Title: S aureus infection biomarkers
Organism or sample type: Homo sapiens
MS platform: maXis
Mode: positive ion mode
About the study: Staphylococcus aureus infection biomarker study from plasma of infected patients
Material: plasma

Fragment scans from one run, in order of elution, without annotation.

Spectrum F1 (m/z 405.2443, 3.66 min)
Mass	Relative intensity
89.0605	10
133.0851	19
145.0182	13
149.0177	7
163.0279	8
172.1170	7
181.0417	11
189.0467	7
196.0891	10
207.0541	25
217.1145	7
231.0524	9
233.0692	22
251.0766	17
274.1395	7
277.1018	11
310.9975	8
317.1766	7
321.1091	7
337.2028	9
365.1535	8
381.1945	7
403.2152	28
403.7120	11
405.2470	100

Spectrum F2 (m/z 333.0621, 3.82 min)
Mass	Relative intensity
169.0046	3
182.0974	5
185.1104	7
192.0810	5
197.0695	5
198.0817	7
199.0854	4
209.1077	8
210.0838	7
211.0850	4
212.0925	18
213.1020	43
214.1060	5
222.0836	5
225.0379	3
225.0684	12
226.0729	56
227.0835	9
227.1178	17
228.1241	3
229.0966	3
237.0993	4
238.0854	3
240.0866	28
241.0979	100
242.1021	17
255.1106	36
257.1234	5
268.0775	3
283.1080	29
284.1125	9
301.1136	3
333.0610	18

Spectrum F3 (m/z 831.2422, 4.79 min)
Mass	Relative intensity
110.0693	9
120.0794	12
138.0633	5
187.0748	7
187.1465	34
188.1488	7
207.1126	5
215.1069	5
215.1382	42
217.1343	15
219.1452	6
227.0669	6
228.1335	12
235.1126	7
240.0936	5
245.1311	9
247.1197	5
248.1558	5
249.0947	5
249.1161	5
254.1627	8
261.1641	10
272.1701	17
277.1159	7
328.2292	18
329.2256	6
337.1516	5
343.2076	100
344.2124	20
356.1895	6
358.2100	8
376.1882	13
427.2517	5
505.2699	6
604.3387	5
829.0379	5

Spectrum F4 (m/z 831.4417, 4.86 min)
Mass	Relative intensity
120.0820	13
129.1010	12
141.0641	5
155.0831	5
159.0910	5
169.1329	5
181.0977	6
182.0808	4
184.0765	5
187.1432	43
188.1516	7
207.1133	7
215.1381	16
216.1373	9
217.1369	7
239.0968	5
245.1302	9
247.1398	6
254.1631	5
257.1224	5
261.1607	7
267.1540	5
272.1748	13
273.1680	6
277.1152	16
278.1209	7
328.2220	7
343.1474	5
343.2085	100
344.2107	14
358.2186	9
376.1795	7
427.2829	5
489.2647	6
504.2418	5
829.0332	4

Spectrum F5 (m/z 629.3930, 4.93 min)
Mass	Relative intensity
127.1121	5
141.0198	9
148.0078	5
159.1202	5
161.1348	6
173.1367	4
176.0752	4
184.0763	5
187.1485	8
200.9061	4
213.1602	6
228.1796	5
253.2009	7
254.1996	4
255.1644	7
255.2077	8
273.2245	8
277.1427	4
299.1378	12
340.2735	4
355.9613	5
363.3056	20
381.3138	100
382.3175	43
383.3236	6
399.3257	41
400.3324	7
401.3390	4
417.3362	17
418.3415	4
538.2311	4
557.3450	6

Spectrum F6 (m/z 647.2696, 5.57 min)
Mass	Relative intensity
115.0413	6
129.1029	6
159.0941	3
172.0725	3
190.0869	5
205.0969	6
255.1112	6
267.1174	3
271.1478	4
272.1073	2
281.1301	4
283.1080	5
284.1281	4
285.1198	7
286.1347	6
298.1360	3
299.1396	100
300.1081	4
300.1416	23
301.1165	10
311.1404	2
317.1089	4
326.1280	3
327.1358	10
328.1423	4
329.1548	5
332.1113	2
349.1409	2
383.1571	4
409.1441	3
411.1544	3
413.1729	5
441.1658	17
443.1849	10
455.2066	3
647.2741	18

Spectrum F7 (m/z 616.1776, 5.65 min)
Mass	Relative intensity
105.1112	5
120.0727	6
223.1195	6
498.1563	7
555.1324	6
555.1726	7
556.1754	5
557.1198	8
557.1636	67
558.1672	11
614.1705	6
616.1748	100

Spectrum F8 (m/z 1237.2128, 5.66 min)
Mass	Relative intensity
120.0792	32
129.1020	23
136.0749	25
141.0983	12
147.0756	12
169.0954	26
191.1037	12
216.1016	11
229.1143	10
248.1223	32
249.1297	9
270.1429	41
276.1343	9
288.1531	100
289.1535	8
297.1576	9
311.1463	9
311.1666	10
342.1943	8
376.1876	11
377.1810	8
379.1646	9
383.1854	8
398.1590	10
398.2010	16
400.2191	11
416.2158	72
417.2180	13
418.2119	13
422.1935	15
439.1964	13
440.2119	31
441.2182	14
511.2587	10
544.2629	8
687.3733	10

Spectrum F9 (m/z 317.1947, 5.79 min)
Mass	Relative intensity
91.0498	3
95.0471	10
97.0626	15
113.0587	19
123.0450	7
141.0254	3
141.0542	100
142.0582	10
146.9979	2
152.0400	2
169.0484	47
170.0527	8
171.0552	3
242.0425	2
268.9531	3

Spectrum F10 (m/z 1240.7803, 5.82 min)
Mass	Relative intensity
101.0722	8
120.0797	17
129.1021	20
136.0751	27
141.1031	17
169.0988	23
191.1013	9
212.0997	6
215.1366	6
216.0986	9
219.1495	6
230.1158	9
247.1409	5
248.1211	18
270.1434	18
271.1454	7
288.1042	6
288.1559	100
289.1547	15
297.1461	8
311.1382	6
311.1700	6
398.1752	8
398.2056	15
399.2026	7
400.2263	9
416.2137	48
417.2142	9
440.2167	28
441.2096	9
462.2290	6
511.2379	6
544.2650	7
574.2831	6
628.3304	11
644.2931	6

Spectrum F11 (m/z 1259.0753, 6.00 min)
Mass	Relative intensity
101.0680	6
104.1052	5
120.0814	16
129.1034	10
136.0736	12
147.0782	11
169.0966	10
184.0737	8
214.1206	5
216.0981	5
226.1153	5
230.1127	15
248.1230	31
249.1304	7
270.1420	17
271.1492	5
271.1681	5
288.1555	10
311.1375	5
376.1888	5
381.1609	5
398.2027	14
399.2189	4
400.2159	4
416.2127	100
417.2148	23
418.2281	6
422.2112	5
440.2149	17
441.2202	6
455.2256	7
544.2719	7
594.2618	5
628.3235	6
702.3483	6
815.4180	5

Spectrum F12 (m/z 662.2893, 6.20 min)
Mass	Relative intensity
129.1038	4
148.0765	3
162.0914	4
184.0723	6
187.1050	3
188.0906	2
190.0860	4
205.0970	5
207.1118	4
211.0844	2
255.1102	18
281.1257	3
282.1265	2
283.1060	5
285.1505	3
287.1476	3
298.1302	3
299.1428	4
300.1450	8
301.1539	4
313.1541	100
314.1578	20
315.1372	11
323.1425	3
329.1516	4
340.1434	6
341.1498	9
342.1516	4
395.1578	3
425.1663	4
427.1871	6
455.1827	12
456.1857	4
457.1959	9
458.2044	4
662.2915	13

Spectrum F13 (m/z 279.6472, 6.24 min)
Mass	Relative intensity
86.0953	11
87.0975	4
98.9869	5
104.1057	25
110.9768	7
112.9873	6
118.9198	4
125.0001	55
128.9850	9
131.0003	9
136.9326	12
146.9969	6
149.0146	4
154.9430	12
162.9451	12
165.0044	4
166.0639	6
167.0201	4
172.9530	20
180.9574	12
181.0253	20
184.0726	100
185.0758	5
189.0441	7
190.9627	29
196.9509	4
198.9672	15
203.0605	5
216.9794	38
228.9772	7
239.0937	5
240.1017	24
241.0997	4
244.0302	4
257.1029	5
258.0428	5

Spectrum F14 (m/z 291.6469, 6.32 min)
Mass	Relative intensity
86.0973	8
104.1081	43
112.9901	16
118.9190	4
120.0916	5
125.0001	25
129.0679	4
130.9996	11
135.9212	4
136.9303	11
142.9792	5
149.0108	8
154.9398	12
162.9463	28
163.0176	8
166.0650	7
172.9532	20
180.9577	5
181.0238	13
184.0734	100
185.0781	9
190.9646	27
192.9594	10
197.0454	4
198.9683	22
208.0069	4
210.9317	4
210.9668	8
216.9428	6
216.9805	54
217.0704	4
228.9795	28
236.9795	5
240.0937	7
244.0122	4
258.0423	9

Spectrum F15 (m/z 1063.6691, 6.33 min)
Mass	Relative intensity
104.1070	17
184.0732	38
185.0764	2
502.3290	5
520.3390	100
521.3420	26
522.3450	4
526.3285	4
542.3219	3
544.3391	98
545.3423	26
546.3455	5
1063.6705	29

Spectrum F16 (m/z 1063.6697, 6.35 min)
Mass	Relative intensity
104.1069	21
184.0729	44
185.0757	2
502.3285	5
520.3381	100
521.3411	26
522.3442	4
526.3276	4
542.3196	5
544.3379	93
545.3417	26
546.3452	5
1063.6696	23

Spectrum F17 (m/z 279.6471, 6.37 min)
Mass	Relative intensity
86.0949	8
98.9836	4
104.1065	43
112.9911	12
118.9188	4
124.9993	20
131.0012	16
135.9234	9
136.9307	16
149.0117	16
154.9415	15
162.9472	13
166.0579	6
167.0231	7
172.9544	15
174.9632	4
180.9596	13
184.0731	100
185.0730	7
187.9427	3
190.9618	34
192.9205	3
192.9565	7
198.9683	27
205.9533	4
210.9662	5
213.9778	3
214.9657	6
216.9796	45
217.9848	5
221.0780	3
228.9788	24
236.9832	3
244.0315	5
258.0406	5
273.0100	3

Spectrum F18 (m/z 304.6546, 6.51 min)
Mass	Relative intensity
98.9812	4
104.1060	27
110.9730	4
112.9877	14
117.0718	6
118.9196	6
119.0891	4
124.9991	20
131.0001	10
132.0903	4
136.9319	10
146.9949	4
149.0094	9
154.9393	6
162.9428	14
172.9509	25
179.0377	4
180.9566	13
184.0748	100
185.0768	13
190.9608	24
192.9599	7
198.9663	25
210.9674	7
211.0586	3
214.9629	5
216.9778	43
227.1013	4
228.9812	16
240.0259	3
240.1012	4
254.9946	4
255.0865	4
263.2032	4
269.1090	5
279.1305	5

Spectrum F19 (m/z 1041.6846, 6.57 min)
Mass	Relative intensity
104.1068	19
184.0728	43
185.0764	2
478.3283	5
496.3388	100
497.3422	23
498.3439	4
528.3438	4
546.3546	97
547.3580	26
548.3597	5
1041.6857	26

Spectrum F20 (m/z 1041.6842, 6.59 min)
Mass	Relative intensity
104.1068	24
184.0728	51
185.0771	3
478.3279	6
496.3387	100
497.3416	24
498.3450	4
518.3200	3
528.3430	5
546.3542	94
547.3572	27
548.3593	5
1041.6855	16

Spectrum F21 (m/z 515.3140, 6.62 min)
Mass	Relative intensity
86.0931	6
89.0591	3
104.1079	57
146.9830	36
176.9924	5
184.0707	24
188.1407	3
203.0115	5
216.9715	4
296.9474	3
313.2706	21
322.9627	3
326.9523	3
335.2481	5
415.1902	4
459.2475	100
460.2586	8
475.2979	4
478.2524	6
478.3291	5
479.3385	4

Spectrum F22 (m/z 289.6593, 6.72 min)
Mass	Relative intensity
86.0966	18
104.1093	41
124.9986	43
131.0004	8
166.9640	8
170.9104	9
180.9590	7
181.0280	10
184.0738	40
188.9220	25
196.9300	22
205.9389	9
206.9261	8
213.9405	10
214.9409	100
216.9616	8
224.0008	11
225.9925	7
231.9292	30
232.9517	8
233.9216	15
234.9482	11
237.9937	31
240.1018	26
240.9520	10
252.9540	23
256.0022	87
256.9961	10
258.0056	19
259.9994	8
270.9814	8
272.9938	29
273.0218	10
274.0105	23
274.9902	14
286.0058	7

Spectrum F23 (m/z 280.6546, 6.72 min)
Mass	Relative intensity
86.0967	5
98.9845	3
104.1065	45
105.1086	3
112.9910	14
118.9193	11
124.0823	2
125.0013	19
131.0002	10
135.9251	5
136.9309	30
149.0115	11
150.0393	4
154.9417	10
162.9461	17
163.0170	7
166.0629	4
172.9536	16
180.9544	8
184.0744	100
185.0789	8
190.9648	30
192.9540	5
194.9380	2
194.9600	2
198.9692	24
210.9667	9
214.9655	2
216.9796	51
218.9780	2
222.0249	3
224.1077	3
228.9789	16
244.0251	3
246.9868	3
258.0395	5

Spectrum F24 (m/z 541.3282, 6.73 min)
Mass	Relative intensity
86.0971	3
104.1068	53
105.1108	2
146.9816	16
184.0729	18
198.9657	2
216.9786	5
240.0983	5
334.9591	2
339.2216	6
339.2879	25
340.2919	3
441.2335	3
445.1989	2
475.2120	9
476.2174	3
485.2631	100
486.2665	6
504.2753	4
504.3447	19
505.3480	4

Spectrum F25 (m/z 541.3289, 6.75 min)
Mass	Relative intensity
86.0956	3
104.1067	58
105.1110	3
146.9818	17
184.0726	21
198.9703	3
216.9779	5
240.0979	6
254.9922	3
334.9532	2
339.2194	6
339.2890	25
340.2918	3
441.2371	4
445.1996	3
475.2113	10
476.2147	3
485.2625	100
486.2661	7
504.2742	3
504.3435	17
505.3466	5

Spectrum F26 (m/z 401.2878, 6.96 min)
Mass	Relative intensity
104.1110	8
109.0288	5
123.1183	9
124.9993	19
131.9688	4
135.9669	5
163.0146	17
184.0733	32
190.9686	6
209.1123	5
216.9745	12
233.1074	6
261.1370	5
267.1570	5
313.2077	21
321.2038	10
322.2132	6
331.1856	6
331.2227	12
337.1981	9
338.2072	6
339.2198	100
340.2218	27
343.1923	9
357.2340	11
362.2352	8

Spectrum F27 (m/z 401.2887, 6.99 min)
Mass	Relative intensity
86.0929	7
97.0296	7
145.0748	6
163.0201	9
166.0655	8
172.9522	7
180.9600	6
181.0273	9
184.0728	24
295.1965	6
313.2053	12
321.1818	5
322.2117	7
331.2126	13
335.2120	5
339.2185	100
340.2165	15
343.1930	8
355.2057	5
357.2272	12
373.9628	5

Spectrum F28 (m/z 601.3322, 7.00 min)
Mass	Relative intensity
86.0963	5
87.0441	3
98.9832	4
104.1079	21
109.1047	5
125.0001	9
133.0897	4
143.1025	4
155.0142	14
173.0192	5
177.1140	3
184.0723	81
185.0793	9
261.0351	10
267.2644	5
285.2813	3
335.0745	2
341.3037	100
342.3093	22
343.3096	6
371.2240	2
563.3646	3
580.3833	2
598.3873	5
599.3651	3

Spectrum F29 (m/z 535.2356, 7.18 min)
Mass	Relative intensity
86.0937	4
166.0925	4
184.0723	31
185.0683	5
195.0105	5
260.0319	4
339.2173	4
413.3390	4
478.3259	9
535.2354	100

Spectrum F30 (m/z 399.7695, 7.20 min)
Mass	Relative intensity
86.0972	6
95.0884	5
98.1028	4
115.9623	9
124.9994	24
146.9996	4
148.9573	4
151.9811	4
163.0180	16
166.0624	5
181.0226	6
184.0702	20
198.9703	8
239.0077	6
240.0370	4
243.1300	5
245.1037	5
259.1284	5
264.2683	6
295.1942	4
296.1959	8
313.1961	7
319.1977	5
321.2068	12
325.2008	5
331.2129	16
332.2171	4
337.2011	10
339.2214	100
340.2200	15
343.1630	4
357.2325	7

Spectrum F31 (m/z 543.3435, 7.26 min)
Mass	Relative intensity
86.0969	2
104.1064	47
146.9806	18
180.9574	2
184.0727	20
198.9657	3
216.9772	4
240.0986	4
299.0606	10
300.0604	3
334.9603	3
341.3036	27
342.3063	3
443.2520	3
477.2324	3
487.2777	100
488.2815	5
506.3599	11
507.2971	2
507.3612	3

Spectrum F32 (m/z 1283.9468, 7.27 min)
Mass	Relative intensity
104.1046	4
184.0730	100
185.0753	6
506.3585	2
524.3698	37
525.3739	10
526.3753	2
760.5813	26
761.5869	11
762.5886	3
1283.9427	8

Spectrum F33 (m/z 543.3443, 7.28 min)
Mass	Relative intensity
86.0974	6
104.1079	46
105.1073	2
137.1309	2
146.9823	22
184.0732	33
198.9664	3
216.9803	6
254.9926	2
281.0513	5
283.0359	3
299.0581	11
300.0665	6
301.0575	4
339.2910	2
341.3038	29
342.3020	2
443.2543	3
477.2256	3
478.3339	3
485.2632	2
487.1903	3
487.2786	100
488.2870	4
506.2733	3
506.3560	7
507.3627	4

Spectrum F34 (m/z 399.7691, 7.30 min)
Mass	Relative intensity
86.0941	7
87.1045	6
117.9628	10
125.0001	22
131.9576	6
136.9898	5
162.9463	5
162.9761	6
163.0139	31
166.0604	8
166.9953	6
172.9486	7
181.0341	7
184.0744	59
189.0479	6
198.9718	8
216.9825	18
240.0275	7
263.2606	6
264.2627	12
313.1978	15
321.2082	27
322.2173	8
331.2062	11
332.2181	5
337.2043	8
338.2048	8
339.2175	100
340.2204	37
357.2347	14
358.2233	5

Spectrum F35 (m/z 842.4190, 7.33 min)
Mass	Relative intensity
89.0605	5
129.0926	2
133.0844	12
145.0667	3
146.9827	2
147.0457	9
173.1219	3
177.1086	5
184.0723	37
185.0734	3
187.1290	3
189.0956	2
225.0382	2
281.0488	11
282.0512	5
283.1725	2
298.9882	2
299.0603	100
300.0617	29
301.0604	15
323.0920	4
325.0701	2
369.1045	3
504.3480	3
546.3506	2
599.4993	3
782.5735	4
783.5717	2
842.4316	2

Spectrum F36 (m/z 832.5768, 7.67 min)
Mass	Relative intensity
146.9801	12
184.0728	100
185.0788	6
478.3254	2
627.5314	4
629.5541	2
649.5166	15
650.5198	5
650.5801	3
651.5275	3
652.5333	2
773.5076	6
774.5084	3
775.5270	3
830.5637	3
832.5755	9

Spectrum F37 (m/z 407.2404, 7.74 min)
Mass	Relative intensity
86.0955	6
116.9855	2
124.9982	6
159.0120	3
163.0163	5
174.9864	5
181.0256	5
184.0718	65
185.0752	4
189.0088	4
191.0024	3
199.0237	3
203.0225	2
211.1465	3
215.0435	2
262.2578	9
264.2670	22
265.2698	4
336.1819	2
351.1773	6
407.2387	100

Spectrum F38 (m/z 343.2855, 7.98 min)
Mass	Relative intensity
82.0537	4
86.0968	4
98.9800	3
124.9998	17
127.0035	3
184.0738	100
185.0763	10
186.0804	3
236.2370	7
256.2576	4
264.2667	63
265.2725	13

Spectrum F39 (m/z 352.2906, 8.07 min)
Mass	Relative intensity
86.0963	6
98.9848	3
124.9991	14
184.0734	100
185.0761	6
236.2377	4
256.2626	2
264.2671	53
265.2707	10

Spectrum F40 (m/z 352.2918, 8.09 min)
Mass	Relative intensity
86.0968	3
98.9816	2
124.9986	15
184.0733	100
185.0738	3
236.2360	3
256.2644	3
264.2678	54
265.2724	10
